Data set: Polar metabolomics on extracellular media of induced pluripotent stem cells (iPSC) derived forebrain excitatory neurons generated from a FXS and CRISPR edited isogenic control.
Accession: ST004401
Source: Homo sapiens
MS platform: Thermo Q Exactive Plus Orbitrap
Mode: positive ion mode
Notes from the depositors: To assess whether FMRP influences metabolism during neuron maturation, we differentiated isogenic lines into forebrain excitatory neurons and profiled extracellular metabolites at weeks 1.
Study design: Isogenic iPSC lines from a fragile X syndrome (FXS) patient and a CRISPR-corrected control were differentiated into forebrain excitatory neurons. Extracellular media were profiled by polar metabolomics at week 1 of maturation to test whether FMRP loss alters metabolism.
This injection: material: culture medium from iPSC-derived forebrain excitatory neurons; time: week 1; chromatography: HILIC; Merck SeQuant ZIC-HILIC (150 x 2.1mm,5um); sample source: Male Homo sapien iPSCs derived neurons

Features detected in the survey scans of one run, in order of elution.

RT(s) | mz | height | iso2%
433 | 166.053 | 3.0e5 | -
433 | 129.102 | 2.2e5 | -
433 | 172.097 | 2.0e5 | -
433 | 103.039 | 1.8e5 | -
433 | 155.118 | 1.2e5 | -
433 | 200.068 | 1.1e5 | -
433 | 124.041 | 1.1e5 | -
433 | 122.006 | 8.4e4 | -
433 | 157.989 | 7.5e4 | -
433 | 202.922 | 7.3e4 | -
433 | 212.033 | 6.9e4 | -
433 | 150.077 | 6.6e4 | -
433 | 154.053 | 6.4e4 | -
433 | 284.197 | 6.2e4 | -
433 | 139.098 | 6.2e4 | -
433 | 144.927 | 6.1e4 | -
433 | 159.149 | 4.9e4 | -
433 | 175.119 | 4.0e4 | -
433 | 328.160 | 2.9e4 | -
434 | 156.991 | 1.8e5 | -
434 | 213.123 | 1.5e5 | -
434 | 89.108 | 6.9e4 | -
434 | 164.093 | 6.6e4 | -
434 | 85.029 | 4.9e4 | -
435 | 164.067 | 2.8e5 | -
435 | 162.046 | 1.2e5 | -
435 | 203.223 | 1.0e5 | -
435 | 105.070 | 9.7e4 | -
435 | 146.118 | 9.6e4 | -
435 | 186.944 | 6.1e4 | -
435 | 106.053 | 5.8e4 | -
435 | 166.065 | 5.8e4 | -
435 | 120.972 | 5.5e4 | -
435 | 186.149 | 5.4e4 | -
435 | 151.035 | 5.0e4 | -
435 | 275.091 | 4.9e4 | -
435 | 184.133 | 4.1e4 | -
435 | 168.102 | 3.6e4 | -
437 | 156.077 | 3.1e5 | -
437 | 162.091 | 2.3e5 | -
